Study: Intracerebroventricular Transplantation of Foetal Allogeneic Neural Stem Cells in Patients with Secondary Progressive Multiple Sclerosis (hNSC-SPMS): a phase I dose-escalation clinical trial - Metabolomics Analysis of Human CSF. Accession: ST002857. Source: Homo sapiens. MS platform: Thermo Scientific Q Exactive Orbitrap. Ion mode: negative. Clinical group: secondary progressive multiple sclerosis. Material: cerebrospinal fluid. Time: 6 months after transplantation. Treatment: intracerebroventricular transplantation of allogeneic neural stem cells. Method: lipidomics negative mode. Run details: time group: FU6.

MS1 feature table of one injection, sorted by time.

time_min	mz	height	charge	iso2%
0.45	270.0789	1.3e4	-	-
0.46	299.0065	7.7e4	-	-
0.46	211.1084	5.9e4	-	-
0.46	179.0818	4.8e4	-	-
0.46	194.0929	4.2e4	-	-
0.46	155.0816	4.1e4	-	-
0.46	132.0556	3.3e4	-	-
0.46	138.0549	3.3e4	-	-
0.46	125.0708	3.1e4	-	-
0.46	192.0772	2.8e4	-	-
0.46	231.0904	2.7e4	-	-
0.46	317.9767	2.7e4	-	-
0.46	398.9818	2.0e4	-	-
0.46	211.9290	1.7e4	-	-
0.46	158.0714	1.7e4	-	-
0.46	170.0927	1.6e4	-	-
0.46	246.1014	1.4e4	-	-
0.46	279.1466	1.3e4	-	-
0.46	215.0934	3.1e4	-	-
0.46	176.9801	3.0e4	-	-
0.46	266.1512	2.3e4	-	-
0.46	147.0667	1.6e4	-	-
0.46	184.1084	1.3e4	-	-
0.47	192.9580	2.1e4	-	-
0.47	238.1559	2.1e4	-	-
0.47	200.0823	1.9e4	-	-
0.47	299.1514	1.1e4	-	-
0.48	164.0820	1.0e5	-	-
0.48	210.1243	4.2e4	-	-
0.48	273.1360	2.4e4	-	-
0.48	241.1095	1.5e4	-	-
0.48	256.1203	1.4e4	-	-
0.48	219.0885	1.2e4	-	-
0.49	149.0710	9.1e4	-	-
0.49	219.1135	2.8e4	-	-
0.49	238.1197	1.9e4	-	-
0.49	207.1245	1.6e4	-	-
0.49	274.1565	1.6e4	-	-
0.49	270.1361	1.3e4	-	-
0.49	302.1625	1.3e4	-	-
0.49	291.1467	1.1e4	-	-
0.49	244.1094	1.1e4	-	-
0.49	133.0508	9.4e3	-	-
0.50	277.1310	1.0e4	-	-
0.50	218.1295	1.7e4	-	-
0.50	293.1624	1.3e4	-	-
0.50	192.1024	1.0e4	-	-
0.51	262.0978	3.1e4	-	-
0.51	247.0441	1.1e4	-	-
0.52	229.1191	8.7e3	-	-
0.52	150.9879	6.6e4	-	-
0.52	337.2363	1.4e4	-	-
0.52	447.0826	1.3e4	-	-
0.52	310.9313	1.2e4	-	-
0.52	243.1349	1.2e4	-	-
0.52	326.9262	1.1e4	-	-
0.52	230.0934	8.8e3	-	-
0.53	225.0617	8.3e4	-	-
0.53	209.0667	3.9e4	-	-
0.53	247.0314	2.5e4	-	-
0.53	243.0358	2.1e4	-	-
0.53	165.2611	2.1e4	-	-
0.53	152.9672	2.0e4	-	-
0.53	235.1089	1.3e4	-	-
0.53	207.0882	1.3e4	-	-
0.53	168.0364	1.1e4	-	-
0.53	288.1469	9.9e3	-	-
0.54	277.0158	1.3e4	-	-
0.54	164.8184	1.3e4	-	-
0.54	232.1202	1.1e4	-	-
0.54	318.9747	8.2e3	-	-
0.54	552.9989	1.2e4	-	-
0.54	222.6796	1.2e4	-	-
0.55	242.0378	2.9e4	-	-
0.55	168.0403	1.2e4	-	-
0.55	374.0456	9.8e3	-	-
0.55	194.1181	9.5e3	-	-
0.56	204.9399	9.9e3	-	-
0.56	183.1020	8.0e3	-	-
0.57	433.0191	1.1e4	-	-
0.57	226.0288	1.1e4	-	-
0.57	156.1020	9.7e3	-	-
0.57	242.0560	9.4e3	-	-
0.58	181.0351	3.4e4	-	-
0.58	306.1826	1.3e4	-	-
0.58	302.1624	1.1e4	-	-
0.58	189.1239	1.0e4	-	-
0.58	259.0829	9.2e3	-	-
0.58	405.0243	8.7e3	-	-
0.58	571.1117	8.3e3	-	-
0.59	230.1301	1.1e4	-	-
0.59	143.9904	1.9e4	-	-
0.59	351.0163	1.0e4	-	-
0.59	191.1013	9.2e3	-	-
0.60	447.0643	1.4e4	-	-
0.60	281.1874	1.0e4	-	-
0.60	225.1355	8.0e3	-	-
0.60	285.1359	8.0e3	-	-
0.61	168.1134	2.0e4	-	-
0.61	294.1464	1.2e4	-	-
0.61	269.0133	1.2e4	-	-
0.61	304.1671	1.0e4	-	-
0.61	257.2397	9.2e3	-	-
0.61	151.0696	9.2e3	-	-
0.61	303.1829	9.1e3	-	-
0.61	186.0775	8.8e3	-	-
0.61	182.1009	8.1e3	-	-
0.61	230.0934	7.7e3	-	-
0.61	263.1405	1.0e4	-	-
0.61	170.0716	9.9e3	-	-
0.61	190.0616	8.1e3	-	-
0.62	140.0707	6.8e4	-	-
0.62	138.0743	1.1e4	-	-
0.62	221.0929	9.9e3	-	-
0.62	255.1251	9.7e3	-	-
0.63	244.1555	9.6e3	-	-
0.64	206.9057	9.5e3	-	-
0.64	238.8917	7.7e3	-	-
0.64	244.1093	1.1e4	-	-
0.64	307.1780	9.9e3	-	-
0.64	212.0932	8.5e3	-	-
0.65	200.1733	8.4e3	-	-
0.66	147.0554	3.3e4	-	-
0.66	247.1452	9.6e3	-	-
0.66	232.1553	9.5e3	-	-
0.66	324.1932	9.3e3	-	-
0.66	133.0760	8.6e3	-	-
0.66	317.1621	8.0e3	-	-
0.66	278.1513	2.1e4	-	-
0.66	214.0982	2.0e4	-	-
0.66	228.1141	1.0e4	-	-
0.66	210.0881	9.7e3	-	-
0.66	237.1438	8.7e3	-	-
0.67	151.0866	5.9e4	-	-
0.67	162.0664	3.9e4	-	-
0.67	230.1044	1.5e4	-	-
0.67	265.1310	1.1e4	-	-
0.68	277.1561	1.1e4	-	-
0.68	142.0499	9.2e3	-	-
0.68	251.1152	9.0e3	-	-
0.68	327.1930	8.4e3	-	-
0.68	203.9043	9.9e3	-	-
0.69	229.1190	8.5e3	-	-
0.69	204.1236	7.1e3	-	-
0.70	160.8918	5.5e4	-	-
0.70	178.0615	1.5e4	-	-
0.70	183.1021	8.4e3	-	-
0.70	156.0769	7.6e3	-	-
0.71	172.0872	8.7e3	-	-
0.71	228.1352	8.7e3	-	-
0.71	179.1182	1.2e4	-	-
0.71	201.1240	9.8e3	-	-
0.71	222.0883	9.6e3	-	-
0.71	277.1310	9.6e3	-	-
0.71	314.1626	7.9e3	-	-
0.72	165.0660	4.2e4	-	-
0.72	231.1138	9.1e3	-	-
0.72	215.1399	8.7e3	-	-
0.72	201.1029	7.4e3	-	-
0.73	159.8930	5.5e4	-	-
0.73	133.0396	2.2e4	-	-
0.73	146.0813	1.3e4	-	-
0.73	172.0508	8.1e3	-	-
0.73	149.0598	7.1e3	-	-
0.74	197.0927	3.6e4	-	-
0.74	224.1037	1.2e4	-	-
0.74	282.1826	1.0e4	-	-
0.74	319.1778	1.0e4	-	-
0.74	320.1982	1.1e4	-	-
0.74	186.0775	9.1e3	-	-
0.75	304.1672	9.0e3	-	-
0.75	207.0772	8.9e3	-	-
0.75	237.1437	8.9e3	-	-
0.75	291.1829	8.0e3	-	-
0.75	210.1326	8.0e3	-	-
0.76	162.8926	7.5e4	-	-
0.76	156.8939	4.6e4	-	-
0.76	282.1462	1.3e4	-	-
0.76	165.0854	1.1e4	-	-
0.76	129.0545	8.2e3	-	-
0.77	508.1211	9.6e3	-	-
0.77	199.0979	8.1e3	-	-
0.77	154.0499	1.7e4	-	-
0.77	157.0610	1.2e4	-	-
0.77	285.1360	1.1e4	-	-
0.77	194.0817	8.3e3	-	-
0.77	316.1779	7.0e3	-	-
0.77	297.1822	6.6e3	-	-
0.78	187.0619	9.2e3	-	-
0.78	203.1185	7.8e3	-	-
0.78	161.8932	3.3e4	-	-
0.78	230.1300	1.1e4	-	-
0.79	264.9522	2.1e4	-	-
0.79	255.1251	9.1e3	-	-
0.79	253.1196	9.0e3	-	-
0.79	304.1780	6.9e3	-	-
0.80	260.1160	7.7e3	-	-
0.80	200.9033	1.0e4	-	-
0.80	303.1829	9.3e3	-	-
0.80	290.1625	7.7e3	-	-
0.81	164.8946	3.6e4	-	-
0.81	136.0505	1.9e4	-	-
0.81	164.0901	9.6e3	-	-
0.81	211.1336	9.3e3	-	-
0.81	182.1009	8.8e3	-	-
0.82	294.1463	1.0e4	-	-
0.82	298.1774	1.0e4	-	-
0.82	324.1932	9.4e3	-	-
0.82	237.0439	8.8e3	-	-
0.83	127.0865	4.0e4	-	-
0.83	237.8711	1.5e4	-	-
0.83	226.0287	1.2e4	-	-
0.83	276.1467	8.8e3	-	-
0.83	200.0929	8.4e3	-	-
0.83	327.1928	7.5e3	-	-
0.83	158.8922	3.1e4	-	-
0.83	241.1193	1.5e4	-	-
0.83	171.0768	1.3e4	-	-
0.83	246.1356	1.1e4	-	-
0.83	271.1666	9.7e3	-	-
0.83	272.1514	9.4e3	-	-
0.83	209.1040	9.3e3	-	-
0.83	128.0341	9.1e3	-	-
0.83	242.1509	9.0e3	-	-
0.83	242.1045	8.6e3	-	-
0.83	169.0862	8.3e3	-	-
0.83	212.0932	8.3e3	-	-
0.83	208.9499	7.2e3	-	-
0.83	201.1030	7.0e3	-	-
0.84	258.1249	1.2e4	-	-
0.84	134.0600	1.1e4	-	-
0.84	213.0778	9.2e3	-	-
0.84	288.1821	8.7e3	-	-
0.84	214.1085	8.4e3	-	-
0.84	156.9900	8.2e3	-	-
0.84	190.9854	6.3e3	-	-
0.85	137.0710	1.1e5	-	-
0.85	262.1200	1.2e4	-	-
0.85	184.1166	1.1e4	-	-
0.85	230.0934	9.3e3	-	-
0.85	256.8659	9.1e3	-	-
0.85	277.1308	8.4e3	-	-
0.85	135.0189	8.2e3	-	-
0.85	318.9954	7.0e3	-	-
0.85	240.8706	1.8e4	-	-
0.85	142.0400	1.0e4	-	-
0.85	257.2396	8.8e3	-	-
0.86	188.0923	8.0e3	-	-
0.86	252.1718	7.8e3	-	-
0.87	163.0504	9.1e3	-	-
0.87	308.1983	8.6e3	-	-
0.88	177.0770	4.0e4	-	-
0.88	216.1236	1.8e4	-	-
0.88	200.1287	1.3e4	-	-
0.88	307.1779	1.1e4	-	-
0.88	133.0508	8.2e3	-	-
0.88	192.1137	5.2e4	-	-
0.88	131.0353	1.5e4	-	-
0.88	204.9399	1.1e4	-	-
0.89	194.9052	3.4e4	-	-
0.89	212.1037	2.9e4	-	-
0.89	226.1195	1.9e4	-	-
0.89	264.1719	1.4e4	-	-
0.89	216.0888	7.2e3	-	-
0.89	231.1138	7.1e3	-	-
0.90	201.9038	1.8e4	-	-
0.90	189.9790	7.8e3	-	-
0.91	335.9751	8.0e3	-	-
0.91	146.0350	7.5e3	-	-
0.91	317.1621	7.4e3	-	-
0.91	184.0095	1.2e4	-	-
0.92	177.0855	8.5e3	-	-
0.92	226.1084	8.0e3	-	-
0.92	198.0773	9.4e3	-	-
0.92	203.0821	9.2e3	-	-
0.92	316.1779	9.2e3	-	-
0.92	204.1236	7.5e3	-	-
0.92	291.1829	7.3e3	-	-
0.92	128.0705	6.1e3	-	-
0.93	226.1560	1.1e4	-	-
0.93	297.1822	1.0e4	-	-
0.93	257.1407	9.7e3	-	-
0.93	247.1451	8.3e3	-	-
0.93	189.0663	7.9e3	-	-
0.93	207.0771	7.7e3	-	-
0.94	198.9049	1.5e4	-	-
0.94	170.0716	9.3e3	-	-
0.94	150.0744	9.0e3	-	-
0.94	293.1763	8.5e3	-	-
0.94	149.0598	8.8e3	-	-
0.94	299.1515	8.4e3	-	-
0.94	251.1151	8.1e3	-	-
0.94	201.1240	7.9e3	-	-
0.94	197.1542	7.0e3	-	-
0.95	226.0288	1.0e4	-	-
0.95	230.1299	8.8e3	-	-
0.95	192.9581	7.2e3	-	-
0.95	315.1928	6.9e3	-	-
0.96	261.1453	8.2e3	-	-
0.97	224.1403	4.1e4	-	-
0.97	211.1336	9.4e3	-	-
0.97	130.0862	8.1e3	-	-
0.97	222.0883	7.5e3	-	-
0.97	237.9926	1.0e4	-	-
0.97	374.9924	7.5e3	-	-
0.98	208.9498	1.1e4	-	-
0.99	204.9034	2.4e4	-	-
0.99	234.8719	1.2e4	-	-
0.99	128.0341	7.8e3	-	-
0.99	293.1623	7.6e3	-	-
0.99	228.1142	1.1e4	-	-
0.99	237.0439	1.1e4	-	-
0.99	187.1081	9.1e3	-	-
0.99	319.1777	8.5e3	-	-
0.99	239.1287	8.2e3	-	-
0.99	194.9812	7.4e3	-	-
0.99	400.9987	7.2e3	-	-
0.99	291.1830	7.1e3	-	-
1.00	142.0863	1.1e4	-	-
1.00	308.1983	7.7e3	-	-
1.00	175.1332	7.2e3	-	-
1.00	232.1554	6.9e3	-	-
1.00	136.0393	6.9e3	-	-
1.02	255.0547	1.4e4	-	-
1.02	223.1337	1.3e4	-	-
1.02	399.0401	1.0e4	-	-
1.02	320.0337	9.1e3	-	-
1.02	133.0759	9.0e3	-	-
1.02	194.0818	8.6e3	-	-
1.02	127.0001	8.2e3	-	-
1.03	223.3753	8.9e3	-	-
1.03	524.1358	8.7e3	-	-
1.03	305.1623	8.1e3	-	-
1.03	177.0855	6.4e3	-	-
1.03	377.0583	2.4e4	-	-
1.03	134.0712	1.1e4	-	-
1.03	244.9977	8.4e3	-	-
1.03	208.0975	8.0e3	-	-
1.04	198.1242	1.9e4	-	-
1.04	233.1294	1.7e4	-	-
1.04	195.1385	1.0e4	-	-
1.04	307.1780	8.9e3	-	-
1.04	221.0929	8.0e3	-	-
1.04	225.1355	7.8e3	-	-
1.05	375.0248	1.1e4	-	-
1.05	341.2084	8.8e3	-	-
1.05	522.0834	7.6e3	-	-
1.05	188.0924	7.0e3	-	-
1.05	191.1012	9.2e3	-	-
1.06	288.1820	1.0e4	-	-
1.06	301.1445	1.0e4	-	-
1.06	466.1114	9.8e3	-	-
1.06	257.1407	9.6e3	-	-
1.06	229.1191	8.8e3	-	-
1.06	194.9812	8.8e3	-	-
1.07	271.1665	9.8e3	-	-
1.07	158.0352	9.2e3	-	-
1.07	199.0978	7.7e3	-	-
1.07	242.2207	1.3e4	-	-
1.07	327.1929	1.0e4	-	-
1.07	203.1185	7.8e3	-	-
1.08	235.9785	2.3e4	-	-
1.08	150.0550	1.9e4	-	-
1.08	252.1718	1.1e4	-	-
1.08	176.9802	8.4e3	-	-
1.09	224.1287	1.6e4	-	-
1.09	316.9790	1.5e4	-	-
1.09	191.1283	1.1e4	-	-
1.09	497.1672	1.0e4	-	-
1.09	167.0817	7.4e4	-	-
1.09	187.0870	2.5e4	-	-
1.09	745.1394	1.9e4	-	-
1.09	286.1666	1.7e4	-	-
1.09	257.1509	1.6e4	-	-
1.09	294.1826	1.4e4	-	-
1.09	194.1294	1.1e4	-	-
1.10	143.0452	7.5e4	-	-
1.10	223.1192	6.6e4	-	-
1.10	146.9649	5.7e4	-	-
1.10	204.1139	4.9e4	-	-
1.10	174.0665	3.7e4	-	-
1.10	175.0869	3.3e4	-	-
1.10	289.1673	3.1e4	-	-
1.10	265.1557	2.8e4	-	-
1.10	214.1446	2.2e4	-	-
1.10	202.1078	2.0e4	-	-
1.10	143.0815	1.7e4	-	-
1.10	159.9746	1.1e4	-	-
1.10	150.0742	9.0e3	-	-
1.11	153.1024	1.0e5	1	-
1.11	163.0868	8.7e4	-	-
1.11	195.1134	7.1e4	-	-
1.11	191.0932	3.4e4	-	-
1.11	135.0552	2.9e4	-	-
1.11	235.1446	2.5e4	-	-
1.11	157.0508	2.5e4	-	-
1.11	241.1558	2.3e4	-	-
1.11	210.1130	2.3e4	-	-
1.11	206.1293	2.0e4	-	-
1.11	231.1342	2.0e4	-	-
